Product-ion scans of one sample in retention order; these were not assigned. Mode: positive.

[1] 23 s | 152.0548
{"mz": 80.0221, "int": 10}
{"mz": 80.9945, "int": 7}
{"mz": 82.0394, "int": 6}
{"mz": 98.9995, "int": 5}
{"mz": 109.0456, "int": 5}
{"mz": 110.0329, "int": 39}
{"mz": 124.0167, "int": 5}
{"mz": 128.0428, "int": 9}
{"mz": 135.0293, "int": 100}
{"mz": 136.0122, "int": 15}
{"mz": 138.0893, "int": 5}
{"mz": 152.0561, "int": 27}

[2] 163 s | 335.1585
{"mz": 83.0472, "int": 3}
{"mz": 84.0784, "int": 5}
{"mz": 110.0687, "int": 3}
{"mz": 120.0791, "int": 3}
{"mz": 129.1021, "int": 3}
{"mz": 135.0540, "int": 11}
{"mz": 136.0733, "int": 3}
{"mz": 137.0567, "int": 3}
{"mz": 217.0950, "int": 3}
{"mz": 235.1061, "int": 72}
{"mz": 236.1099, "int": 11}
{"mz": 238.1249, "int": 3}
{"mz": 294.9012, "int": 3}
{"mz": 335.1592, "int": 100}

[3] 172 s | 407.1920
{"mz": 86.0947, "int": 5}
{"mz": 129.0992, "int": 4}
{"mz": 156.0751, "int": 3}
{"mz": 166.0880, "int": 2}
{"mz": 200.1394, "int": 4}
{"mz": 213.0972, "int": 3}
{"mz": 224.1042, "int": 2}
{"mz": 243.0781, "int": 6}
{"mz": 264.1456, "int": 3}
{"mz": 281.1306, "int": 2}
{"mz": 310.1398, "int": 3}
{"mz": 349.1827, "int": 40}
{"mz": 350.1831, "int": 3}
{"mz": 407.1891, "int": 100}

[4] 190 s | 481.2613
{"mz": 86.0942, "int": 5}
{"mz": 110.0689, "int": 11}
{"mz": 116.0676, "int": 8}
{"mz": 130.0470, "int": 5}
{"mz": 130.0859, "int": 7}
{"mz": 136.0734, "int": 5}
{"mz": 197.1316, "int": 4}
{"mz": 213.1226, "int": 4}
{"mz": 249.0850, "int": 6}
{"mz": 255.1308, "int": 5}
{"mz": 321.1598, "int": 5}
{"mz": 479.1974, "int": 4}
{"mz": 479.2566, "int": 5}
{"mz": 481.2615, "int": 100}

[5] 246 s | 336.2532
{"mz": 124.0751, "int": 12}
{"mz": 125.0804, "int": 9}
{"mz": 126.0946, "int": 5}
{"mz": 131.0007, "int": 4}
{"mz": 206.0470, "int": 5}
{"mz": 224.0584, "int": 5}
{"mz": 246.2280, "int": 5}
{"mz": 258.8783, "int": 5}
{"mz": 274.2158, "int": 42}
{"mz": 274.8850, "int": 4}
{"mz": 276.8871, "int": 7}
{"mz": 292.2238, "int": 29}
{"mz": 312.9070, "int": 4}
{"mz": 336.2530, "int": 100}

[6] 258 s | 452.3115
{"mz": 110.0687, "int": 36}
{"mz": 111.0739, "int": 8}
{"mz": 156.0752, "int": 55}
{"mz": 329.0219, "int": 5}
{"mz": 406.2998, "int": 30}
{"mz": 407.3130, "int": 10}
{"mz": 408.3247, "int": 6}
{"mz": 450.3087, "int": 6}
{"mz": 452.3127, "int": 100}

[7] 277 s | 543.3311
{"mz": 356.2703, "int": 5}
{"mz": 447.2391, "int": 12}
{"mz": 500.3444, "int": 5}
{"mz": 540.2604, "int": 5}
{"mz": 541.3151, "int": 15}
{"mz": 543.3286, "int": 100}

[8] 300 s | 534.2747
{"mz": 159.1127, "int": 7}
{"mz": 411.2168, "int": 9}
{"mz": 429.2289, "int": 32}
{"mz": 447.2413, "int": 82}
{"mz": 448.2423, "int": 30}
{"mz": 449.2485, "int": 8}
{"mz": 463.2274, "int": 6}
{"mz": 465.2517, "int": 100}
{"mz": 466.2530, "int": 43}
{"mz": 467.2548, "int": 8}
{"mz": 483.2622, "int": 44}
{"mz": 484.2613, "int": 6}
{"mz": 493.2441, "int": 18}
{"mz": 511.2509, "int": 15}

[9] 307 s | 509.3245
{"mz": 86.0959, "int": 2}
{"mz": 109.1002, "int": 2}
{"mz": 199.1472, "int": 4}
{"mz": 463.2332, "int": 4}
{"mz": 509.3224, "int": 100}

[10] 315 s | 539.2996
{"mz": 203.1801, "int": 3}
{"mz": 425.0985, "int": 3}
{"mz": 425.3029, "int": 3}
{"mz": 481.0971, "int": 5}
{"mz": 495.3061, "int": 15}
{"mz": 496.3133, "int": 9}
{"mz": 497.3169, "int": 6}
{"mz": 500.7451, "int": 3}
{"mz": 513.3217, "int": 4}
{"mz": 537.2496, "int": 3}
{"mz": 539.2971, "int": 100}

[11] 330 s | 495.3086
{"mz": 85.0273, "int": 4}
{"mz": 123.0424, "int": 4}
{"mz": 326.9420, "int": 3}
{"mz": 333.2421, "int": 6}
{"mz": 495.3080, "int": 100}

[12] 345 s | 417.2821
{"mz": 91.0536, "int": 1}
{"mz": 107.0821, "int": 2}
{"mz": 119.0846, "int": 25}
{"mz": 120.0870, "int": 2}
{"mz": 135.0795, "int": 5}
{"mz": 417.2820, "int": 100}

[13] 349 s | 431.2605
{"mz": 95.0829, "int": 2}
{"mz": 146.1022, "int": 3}
{"mz": 373.2540, "int": 15}
{"mz": 374.2689, "int": 5}
{"mz": 431.2609, "int": 100}

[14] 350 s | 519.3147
{"mz": 275.1058, "int": 1}
{"mz": 429.2307, "int": 1}
{"mz": 447.2436, "int": 1}
{"mz": 461.3084, "int": 14}
{"mz": 462.3118, "int": 4}
{"mz": 463.3129, "int": 1}
{"mz": 519.3135, "int": 100}

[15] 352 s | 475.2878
{"mz": 95.0823, "int": 3}
{"mz": 133.1004, "int": 3}
{"mz": 191.1473, "int": 2}
{"mz": 344.8857, "int": 2}
{"mz": 417.2839, "int": 16}
{"mz": 418.2856, "int": 3}
{"mz": 431.2533, "int": 2}
{"mz": 449.2551, "int": 3}
{"mz": 473.3177, "int": 5}
{"mz": 475.2879, "int": 100}

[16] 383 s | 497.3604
{"mz": 95.0827, "int": 3}
{"mz": 133.0963, "int": 2}
{"mz": 147.1142, "int": 2}
{"mz": 161.1316, "int": 2}
{"mz": 163.1438, "int": 1}
{"mz": 184.0713, "int": 5}
{"mz": 189.1614, "int": 3}
{"mz": 231.1730, "int": 2}
{"mz": 421.3515, "int": 3}
{"mz": 439.3571, "int": 3}
{"mz": 495.3148, "int": 14}
{"mz": 497.3601, "int": 100}

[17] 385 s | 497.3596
{"mz": 109.1011, "int": 3}
{"mz": 135.1184, "int": 3}
{"mz": 161.1336, "int": 2}
{"mz": 457.3636, "int": 2}
{"mz": 495.3066, "int": 19}
{"mz": 495.3525, "int": 5}
{"mz": 497.3587, "int": 100}

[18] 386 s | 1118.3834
{"mz": 497.3612, "int": 40}
{"mz": 498.3641, "int": 9}
{"mz": 499.3647, "int": 4}
{"mz": 644.0107, "int": 100}
{"mz": 645.0157, "int": 17}
{"mz": 646.0171, "int": 4}

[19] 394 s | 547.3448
{"mz": 489.3394, "int": 11}
{"mz": 490.3503, "int": 2}
{"mz": 491.3468, "int": 1}
{"mz": 501.2874, "int": 1}
{"mz": 502.2923, "int": 1}
{"mz": 503.2986, "int": 1}
{"mz": 545.3212, "int": 1}
{"mz": 547.3449, "int": 100}

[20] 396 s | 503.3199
{"mz": 445.3134, "int": 16}
{"mz": 446.3162, "int": 4}
{"mz": 465.3303, "int": 1}
{"mz": 501.2953, "int": 7}
{"mz": 503.3187, "int": 100}

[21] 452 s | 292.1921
{"mz": 84.9589, "int": 8}
{"mz": 118.0851, "int": 8}
{"mz": 122.0945, "int": 23}
{"mz": 124.0852, "int": 100}
{"mz": 125.0898, "int": 8}
{"mz": 125.9844, "int": 34}
{"mz": 140.0304, "int": 32}
{"mz": 143.9953, "int": 23}
{"mz": 162.0053, "int": 12}
{"mz": 199.0188, "int": 8}
{"mz": 207.1231, "int": 10}
{"mz": 247.1651, "int": 43}
{"mz": 288.9187, "int": 8}
{"mz": 292.1910, "int": 15}

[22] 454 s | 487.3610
{"mz": 263.0455, "int": 11}
{"mz": 314.8548, "int": 2}
{"mz": 319.1076, "int": 20}
{"mz": 375.1693, "int": 18}
{"mz": 376.1733, "int": 4}
{"mz": 487.3596, "int": 100}

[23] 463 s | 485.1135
{"mz": 319.1067, "int": 5}
{"mz": 375.1735, "int": 6}
{"mz": 485.1118, "int": 100}

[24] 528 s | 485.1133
{"mz": 115.9614, "int": 3}
{"mz": 122.0949, "int": 16}
{"mz": 124.0853, "int": 100}
{"mz": 125.0873, "int": 9}
{"mz": 140.0302, "int": 15}
{"mz": 158.1522, "int": 3}
{"mz": 162.9056, "int": 4}
{"mz": 247.1656, "int": 22}
{"mz": 248.1682, "int": 3}
{"mz": 310.3098, "int": 8}
{"mz": 336.3259, "int": 5}
{"mz": 338.3404, "int": 12}
{"mz": 339.3440, "int": 4}
{"mz": 354.3189, "int": 6}

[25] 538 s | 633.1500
{"mz": 223.0631, "int": 1}
{"mz": 225.0601, "int": 1}
{"mz": 286.0129, "int": 2}
{"mz": 287.0041, "int": 1}
{"mz": 300.0541, "int": 1}
{"mz": 342.0146, "int": 1}
{"mz": 355.0739, "int": 1}
{"mz": 357.0641, "int": 1}
{"mz": 358.0696, "int": 1}
{"mz": 373.1006, "int": 1}
{"mz": 633.1500, "int": 100}

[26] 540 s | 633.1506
{"mz": 184.8866, "int": 1}
{"mz": 223.0620, "int": 1}
{"mz": 225.0630, "int": 1}
{"mz": 287.0046, "int": 1}
{"mz": 299.0711, "int": 1}
{"mz": 346.7937, "int": 1}
{"mz": 355.0695, "int": 2}
{"mz": 356.0722, "int": 1}
{"mz": 357.0618, "int": 1}
{"mz": 358.0721, "int": 1}
{"mz": 633.1502, "int": 100}

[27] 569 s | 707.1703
{"mz": 184.8901, "int": 1}
{"mz": 190.8993, "int": 1}
{"mz": 223.0659, "int": 1}
{"mz": 225.0627, "int": 1}
{"mz": 285.0082, "int": 1}
{"mz": 299.0644, "int": 1}
{"mz": 301.0568, "int": 1}
{"mz": 355.0684, "int": 1}
{"mz": 356.0675, "int": 1}
{"mz": 357.0680, "int": 2}
{"mz": 360.0232, "int": 1}
{"mz": 373.1019, "int": 1}
{"mz": 431.0904, "int": 1}
{"mz": 707.1689, "int": 100}

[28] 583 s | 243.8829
{"mz": 83.0615, "int": 6}
{"mz": 107.0581, "int": 10}
{"mz": 124.0847, "int": 100}
{"mz": 133.9726, "int": 13}
{"mz": 148.0870, "int": 22}
{"mz": 165.1105, "int": 6}
{"mz": 185.0771, "int": 6}
{"mz": 195.8702, "int": 5}
{"mz": 202.8646, "int": 15}
{"mz": 210.8783, "int": 11}
{"mz": 228.8940, "int": 11}
{"mz": 230.8733, "int": 8}

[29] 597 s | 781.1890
{"mz": 223.0641, "int": 2}
{"mz": 281.0473, "int": 1}
{"mz": 285.0110, "int": 2}
{"mz": 299.0591, "int": 2}
{"mz": 300.0628, "int": 1}
{"mz": 355.0686, "int": 5}
{"mz": 356.0667, "int": 3}
{"mz": 357.0656, "int": 4}
{"mz": 358.0709, "int": 1}
{"mz": 359.0242, "int": 2}
{"mz": 360.0281, "int": 1}
{"mz": 373.0937, "int": 2}
{"mz": 430.0888, "int": 1}
{"mz": 781.1888, "int": 100}

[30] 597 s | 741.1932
{"mz": 147.0644, "int": 20}
{"mz": 149.0431, "int": 41}
{"mz": 221.0816, "int": 22}
{"mz": 225.0407, "int": 19}
{"mz": 239.0936, "int": 25}
{"mz": 281.0512, "int": 47}
{"mz": 299.0607, "int": 100}
{"mz": 300.0626, "int": 29}
{"mz": 301.0589, "int": 23}
{"mz": 341.0170, "int": 39}
{"mz": 344.9787, "int": 21}
{"mz": 355.0691, "int": 27}
{"mz": 359.0269, "int": 87}
{"mz": 415.0360, "int": 40}

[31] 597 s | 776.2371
{"mz": 223.0626, "int": 37}
{"mz": 224.0653, "int": 12}
{"mz": 281.0475, "int": 23}
{"mz": 285.0096, "int": 16}
{"mz": 297.0811, "int": 17}
{"mz": 299.0612, "int": 32}
{"mz": 355.0690, "int": 100}
{"mz": 356.0712, "int": 33}
{"mz": 357.0668, "int": 13}
{"mz": 359.0277, "int": 35}
{"mz": 371.0996, "int": 28}
{"mz": 429.0894, "int": 22}
{"mz": 430.0891, "int": 13}
{"mz": 445.1233, "int": 12}

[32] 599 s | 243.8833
{"mz": 74.9374, "int": 6}
{"mz": 83.0590, "int": 6}
{"mz": 115.9618, "int": 7}
{"mz": 116.9688, "int": 6}
{"mz": 124.0853, "int": 100}
{"mz": 126.9665, "int": 6}
{"mz": 133.9739, "int": 12}
{"mz": 148.0850, "int": 16}
{"mz": 165.1132, "int": 8}
{"mz": 192.8714, "int": 12}
{"mz": 202.8669, "int": 7}
{"mz": 204.8616, "int": 6}
{"mz": 210.8855, "int": 5}
{"mz": 230.8759, "int": 13}

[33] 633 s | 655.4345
{"mz": 123.0390, "int": 5}
{"mz": 197.0750, "int": 3}
{"mz": 255.1341, "int": 5}
{"mz": 299.1147, "int": 3}
{"mz": 443.2868, "int": 4}
{"mz": 445.2689, "int": 33}
{"mz": 446.2752, "int": 9}
{"mz": 460.2936, "int": 96}
{"mz": 461.2963, "int": 19}
{"mz": 462.3014, "int": 11}
{"mz": 655.4325, "int": 100}

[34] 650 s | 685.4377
{"mz": 123.0397, "int": 8}
{"mz": 250.1763, "int": 8}
{"mz": 283.1129, "int": 6}
{"mz": 682.4551, "int": 7}
{"mz": 683.6432, "int": 9}
{"mz": 685.4343, "int": 100}

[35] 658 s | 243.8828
{"mz": 107.0578, "int": 14}
{"mz": 116.9711, "int": 11}
{"mz": 117.9622, "int": 5}
{"mz": 124.0853, "int": 100}
{"mz": 133.9729, "int": 45}
{"mz": 135.9686, "int": 12}
{"mz": 143.9685, "int": 21}
{"mz": 144.9709, "int": 5}
{"mz": 148.0869, "int": 17}
{"mz": 165.1101, "int": 14}
{"mz": 192.8710, "int": 11}
{"mz": 210.8810, "int": 15}
{"mz": 228.8920, "int": 8}
{"mz": 230.8745, "int": 6}

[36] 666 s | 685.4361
{"mz": 115.9626, "int": 4}
{"mz": 132.9861, "int": 6}
{"mz": 175.0437, "int": 5}
{"mz": 184.8866, "int": 5}
{"mz": 216.9218, "int": 10}
{"mz": 226.9514, "int": 5}
{"mz": 237.1107, "int": 7}
{"mz": 264.1266, "int": 4}
{"mz": 265.1087, "int": 4}
{"mz": 266.0309, "int": 4}
{"mz": 297.1373, "int": 5}
{"mz": 315.1917, "int": 6}
{"mz": 325.1586, "int": 4}
{"mz": 685.4353, "int": 100}

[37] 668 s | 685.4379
{"mz": 90.9745, "int": 3}
{"mz": 177.0853, "int": 3}
{"mz": 195.0968, "int": 4}
{"mz": 216.9239, "int": 6}
{"mz": 263.1237, "int": 4}
{"mz": 267.1203, "int": 6}
{"mz": 311.1414, "int": 4}
{"mz": 683.4257, "int": 5}
{"mz": 685.4382, "int": 100}

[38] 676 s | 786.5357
{"mz": 122.0959, "int": 34}
{"mz": 124.0857, "int": 100}
{"mz": 125.0894, "int": 14}
{"mz": 211.0927, "int": 7}
{"mz": 226.9518, "int": 14}
{"mz": 495.2634, "int": 29}
{"mz": 496.2724, "int": 10}
{"mz": 551.3275, "int": 40}
{"mz": 552.3281, "int": 11}
{"mz": 607.3906, "int": 32}
{"mz": 608.3976, "int": 19}
{"mz": 663.4558, "int": 34}
{"mz": 664.4587, "int": 20}
{"mz": 784.1899, "int": 10}

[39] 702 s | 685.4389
{"mz": 90.9754, "int": 3}
{"mz": 158.9628, "int": 7}
{"mz": 175.0364, "int": 3}
{"mz": 177.0882, "int": 2}
{"mz": 200.9500, "int": 3}
{"mz": 218.9179, "int": 3}
{"mz": 226.9491, "int": 8}
{"mz": 297.1313, "int": 2}
{"mz": 307.1562, "int": 3}
{"mz": 685.4381, "int": 100}

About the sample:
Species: Mus musculus
MS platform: maXis
Material: feces
Genotype: TH-Cre
Treatment: activating DREADD virus with C21
Time: day 9 of C21
Accession: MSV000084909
